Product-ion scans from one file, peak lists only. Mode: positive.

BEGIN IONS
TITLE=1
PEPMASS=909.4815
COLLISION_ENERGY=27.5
67.055 15
69.035 5
73.029 5
79.055 6
81.071 6
85.029 5
91.055 9
93.070 8
95.050 4
95.086 4
97.029 6
243.086 5
371.790 4
469.201 15
519.291 5
529.647 4
740.669 5
847.644 4
909.481 100
END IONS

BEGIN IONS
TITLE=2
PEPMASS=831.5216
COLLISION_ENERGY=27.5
67.055 6
79.055 4
81.070 7
91.055 4
93.070 6
111.017 3
145.101 4
256.905 3
481.370 3
537.301 6
577.622 4
831.521 100
END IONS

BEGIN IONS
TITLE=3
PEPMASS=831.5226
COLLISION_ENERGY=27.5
61.029 5
67.055 4
69.034 2
69.071 3
79.055 3
81.034 3
81.071 3
85.029 5
91.055 3
95.086 3
111.981 2
131.085 4
243.085 2
310.874 2
332.659 2
386.428 2
392.093 2
561.117 2
575.285 3
831.522 100
END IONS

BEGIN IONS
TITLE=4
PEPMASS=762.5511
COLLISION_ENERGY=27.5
55.055 3
57.034 5
57.071 10
58.066 42
59.050 2
59.074 14
60.082 10
67.055 3
75.045 3
79.055 4
81.070 3
83.086 3
85.029 2
87.044 4
92.094 2
95.086 4
144.102 13
162.112 3
184.862 2
236.149 100
258.745 2
330.308 2
456.368 9
474.377 10
744.537 4
762.550 77
END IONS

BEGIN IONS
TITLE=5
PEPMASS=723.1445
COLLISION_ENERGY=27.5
56.966 41
84.960 17
98.976 69
110.976 14
116.986 56
128.986 43
131.002 7
134.996 31
146.996 41
158.996 6
161.012 34
177.007 14
179.023 7
189.007 12
201.006 7
211.028 6
219.017 39
237.006 12
237.028 100
255.017 31
255.041 7
273.027 51
333.027 11
381.046 24
381.115 7
399.059 94
561.088 11
723.148 6
END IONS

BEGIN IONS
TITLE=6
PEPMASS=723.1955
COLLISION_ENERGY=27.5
381.079 100
END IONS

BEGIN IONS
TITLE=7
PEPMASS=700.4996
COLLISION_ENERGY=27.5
55.055 4
57.034 5
57.071 6
58.066 32
59.074 13
60.082 9
67.055 5
75.045 3
79.055 2
81.071 4
87.045 2
109.102 2
144.102 15
162.113 5
236.149 100
372.236 2
390.249 6
444.262 5
456.367 9
474.378 21
628.480 5
682.487 20
700.498 66
END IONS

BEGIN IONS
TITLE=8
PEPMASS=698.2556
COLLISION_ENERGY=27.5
106.065 3
107.073 16
108.081 3
120.081 25
138.091 3
162.055 8
173.107 3
183.104 3
198.091 3
198.128 3
199.086 6
200.093 3
213.102 5
214.107 3
215.118 29
215.153 11
226.122 5
227.117 8
228.125 11
229.133 38
241.133 3
243.149 100
244.156 17
269.128 7
364.201 4
406.212 56
432.192 4
450.202 6
END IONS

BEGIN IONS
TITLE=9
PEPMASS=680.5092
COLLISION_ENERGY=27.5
55.055 2
57.034 5
57.071 7
58.066 37
59.074 13
60.082 12
67.055 3
71.086 3
75.044 2
79.055 4
81.071 4
85.029 2
87.044 4
91.054 3
93.070 3
95.086 4
105.070 2
144.102 18
162.113 5
236.149 100
424.267 5
442.279 7
456.367 9
474.378 14
680.509 83
END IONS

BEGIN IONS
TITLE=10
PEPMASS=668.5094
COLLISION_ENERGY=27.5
57.034 8
57.071 4
58.066 32
59.074 14
60.082 5
67.055 3
69.071 2
81.070 3
87.045 3
93.070 2
95.086 3
113.060 3
144.102 14
162.113 3
236.149 100
412.270 3
430.279 8
456.370 10
474.379 15
668.509 97
END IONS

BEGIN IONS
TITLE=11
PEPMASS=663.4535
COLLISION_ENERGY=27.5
57.071 60
91.054 5
147.117 9
233.036 7
251.046 19
327.078 100
383.140 74
439.202 79
495.265 58
551.328 58
607.390 59
663.453 22
END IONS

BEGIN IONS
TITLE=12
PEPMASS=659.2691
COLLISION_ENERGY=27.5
98.881 2
137.060 2
147.044 4
158.058 8
160.074 2
186.052 16
204.063 3
255.060 2
285.085 4
335.780 2
363.120 14
418.140 2
446.947 2
448.147 100
466.186 3
491.165 13
492.173 39
626.526 2
629.254 31
659.267 79
END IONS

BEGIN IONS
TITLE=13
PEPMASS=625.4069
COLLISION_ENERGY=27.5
58.006 2
91.055 3
93.071 2
97.102 2
163.849 2
181.070 2
241.180 2
259.220 2
333.203 4
471.566 2
625.406 100
END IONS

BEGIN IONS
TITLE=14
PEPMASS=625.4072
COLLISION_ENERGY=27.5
81.070 2
101.058 2
103.139 2
105.070 3
238.932 2
282.837 2
333.205 2
461.136 2
625.407 100
END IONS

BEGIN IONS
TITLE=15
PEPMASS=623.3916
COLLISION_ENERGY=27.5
59.050 3
92.094 3
137.118 2
282.771 3
623.391 100
END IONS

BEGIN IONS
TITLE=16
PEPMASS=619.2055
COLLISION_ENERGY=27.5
185.042 22
203.052 50
277.089 88
365.105 100
END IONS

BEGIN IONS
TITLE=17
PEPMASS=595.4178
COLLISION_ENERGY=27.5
57.071 3
67.055 2
121.100 2
239.893 2
283.150 13
339.178 7
595.417 100
END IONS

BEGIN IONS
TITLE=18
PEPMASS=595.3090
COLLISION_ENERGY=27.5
67.055 2
79.055 2
81.070 3
93.070 3
95.086 2
105.070 2
148.040 2
165.091 2
168.016 2
230.913 2
433.258 2
440.801 2
479.752 2
481.199 3
495.214 2
595.308 100
END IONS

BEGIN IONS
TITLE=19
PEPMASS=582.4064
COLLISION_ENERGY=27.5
79.054 56
81.070 40
82.011 37
91.054 39
95.049 56
95.069 44
96.047 44
105.070 100
117.070 46
119.085 42
140.952 44
143.086 76
145.102 90
167.107 44
183.117 51
220.249 49
468.404 54
582.403 60
END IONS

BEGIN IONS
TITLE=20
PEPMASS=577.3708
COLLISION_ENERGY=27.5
57.071 3
58.972 2
168.916 2
577.370 100
END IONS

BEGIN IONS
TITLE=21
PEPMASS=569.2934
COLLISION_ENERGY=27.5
55.055 3
57.034 2
67.055 3
75.059 2
79.055 6
81.034 4
81.071 3
83.086 3
85.029 4
91.055 3
95.086 4
109.101 3
193.852 3
372.228 2
396.314 3
569.293 100
END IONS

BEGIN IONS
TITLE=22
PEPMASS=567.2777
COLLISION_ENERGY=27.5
55.055 3
67.055 4
79.055 2
81.071 3
95.086 3
105.071 2
109.101 2
110.963 2
203.052 2
478.679 2
567.277 100
END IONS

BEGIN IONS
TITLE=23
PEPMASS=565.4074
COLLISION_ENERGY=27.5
57.071 3
109.102 4
140.026 2
224.842 2
253.142 5
399.440 2
424.817 2
476.785 2
565.407 100
END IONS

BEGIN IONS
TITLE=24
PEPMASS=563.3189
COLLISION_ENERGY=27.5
55.055 1
67.055 1
69.070 1
70.986 1
79.055 1
81.071 1
91.055 1
92.094 1
93.070 1
95.086 1
105.070 1
109.102 1
131.086 1
145.101 1
179.023 1
250.756 1
504.524 1
512.600 1
563.317 100
END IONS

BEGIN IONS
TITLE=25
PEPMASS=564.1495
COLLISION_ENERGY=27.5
67.042 5
100.022 100
157.043 3
158.027 4
175.054 2
203.048 34
213.069 4
316.096 3
520.162 2
564.148 11
END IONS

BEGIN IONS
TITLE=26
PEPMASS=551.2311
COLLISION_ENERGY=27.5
287.110 100
END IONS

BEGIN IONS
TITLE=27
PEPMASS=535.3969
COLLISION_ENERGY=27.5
57.071 4
67.055 3
83.079 3
92.094 6
195.100 5
241.934 3
279.857 3
306.716 3
418.867 3
535.396 100
END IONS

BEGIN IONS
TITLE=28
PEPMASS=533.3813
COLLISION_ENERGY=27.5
57.071 2
58.019 1
67.055 2
74.097 7
103.852 2
132.929 2
133.927 2
195.099 4
533.381 100
END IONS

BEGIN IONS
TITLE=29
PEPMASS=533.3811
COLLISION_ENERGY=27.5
61.973 2
69.070 2
74.097 3
119.142 2
195.099 2
272.846 2
380.167 2
533.381 100
END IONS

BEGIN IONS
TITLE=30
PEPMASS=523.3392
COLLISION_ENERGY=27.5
66.939 41
93.031 45
135.081 51
309.899 56
406.079 50
523.339 100
END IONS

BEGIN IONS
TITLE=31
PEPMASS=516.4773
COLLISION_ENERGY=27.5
74.097 100
END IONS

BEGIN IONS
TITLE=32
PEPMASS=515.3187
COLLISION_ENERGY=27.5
103.890 2
478.885 2
497.488 2
515.318 100
END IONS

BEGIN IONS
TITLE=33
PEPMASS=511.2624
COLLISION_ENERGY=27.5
69.034 3
163.039 3
249.157 100
END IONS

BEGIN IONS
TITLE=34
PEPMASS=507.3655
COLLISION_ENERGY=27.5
58.030 8
62.116 9
62.621 9
78.414 10
90.569 9
95.377 9
96.633 9
106.322 11
118.761 11
243.333 10
507.364 100
END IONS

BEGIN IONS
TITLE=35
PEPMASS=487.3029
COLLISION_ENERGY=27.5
81.071 4
91.055 3
105.070 4
107.086 2
109.101 5
121.101 3
133.065 3
133.101 3
165.036 3
190.866 3
206.202 2
251.109 2
469.326 3
487.300 100
END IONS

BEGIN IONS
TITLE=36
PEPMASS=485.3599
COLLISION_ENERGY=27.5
52.972 1
98.999 1
224.884 1
257.748 1
274.889 1
392.912 1
438.161 1
458.912 1
485.359 100
END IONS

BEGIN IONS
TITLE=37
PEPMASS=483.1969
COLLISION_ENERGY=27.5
80.050 17
124.076 100
END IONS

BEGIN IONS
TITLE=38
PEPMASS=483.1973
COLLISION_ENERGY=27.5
80.050 15
124.076 100
END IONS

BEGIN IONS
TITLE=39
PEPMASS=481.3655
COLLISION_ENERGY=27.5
52.043 1
62.090 1
99.989 1
107.086 2
135.977 1
151.138 2
151.899 2
340.698 2
481.365 100
END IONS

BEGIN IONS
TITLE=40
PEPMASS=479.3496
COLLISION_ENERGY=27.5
81.070 2
95.085 1
147.011 1
220.032 1
373.766 1
461.339 4
479.349 100
END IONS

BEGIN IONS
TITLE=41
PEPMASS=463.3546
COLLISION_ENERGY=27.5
53.974 2
88.908 2
90.938 3
203.217 3
224.185 2
272.092 3
463.354 100
END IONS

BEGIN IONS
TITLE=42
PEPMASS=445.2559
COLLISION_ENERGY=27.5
67.055 2
79.055 1
81.070 1
98.126 2
397.172 2
445.256 100
END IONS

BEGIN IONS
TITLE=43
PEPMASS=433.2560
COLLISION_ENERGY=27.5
75.882 1
91.055 2
98.893 1
107.086 1
109.102 1
119.086 2
283.062 4
376.670 1
433.255 100
END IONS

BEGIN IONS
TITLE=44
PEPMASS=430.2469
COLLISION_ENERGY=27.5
55.055 2
77.006 18
89.060 17
91.058 8
95.016 100
113.027 2
118.032 3
121.032 2
140.964 2
145.068 13
147.047 22
165.057 4
169.035 4
174.149 2
189.095 5
191.073 3
233.120 65
239.095 2
274.896 2
END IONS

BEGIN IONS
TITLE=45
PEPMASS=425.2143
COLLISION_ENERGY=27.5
67.054 1
69.070 1
81.071 1
137.023 1
141.960 1
425.213 100
END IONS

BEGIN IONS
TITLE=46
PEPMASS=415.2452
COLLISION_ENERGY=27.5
62.976 1
79.055 2
92.094 4
100.921 1
105.960 2
119.086 2
131.963 1
220.815 2
248.029 1
376.348 2
415.245 100
END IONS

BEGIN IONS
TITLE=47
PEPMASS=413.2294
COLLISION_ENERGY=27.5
53.077 4
180.811 4
280.292 5
390.851 5
413.227 100
END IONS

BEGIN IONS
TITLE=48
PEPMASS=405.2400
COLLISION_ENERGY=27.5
59.572 3
93.272 3
169.025 4
174.594 3
187.070 4
302.644 3
405.239 100
END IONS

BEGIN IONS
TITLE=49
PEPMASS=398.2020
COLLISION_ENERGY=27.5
86.097 100
132.102 44
END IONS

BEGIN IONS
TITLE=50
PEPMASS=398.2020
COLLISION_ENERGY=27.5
86.097 100
132.102 41
END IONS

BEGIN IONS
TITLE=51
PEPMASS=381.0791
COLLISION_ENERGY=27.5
56.207 1
63.874 1
92.087 2
222.667 1
349.947 1
381.079 100
END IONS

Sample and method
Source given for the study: Alsophila spinulosa
Mass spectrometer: Q Exactive
Data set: Reference metabolome of Alsophila spinulosa, several tissues, redundant spectra removed
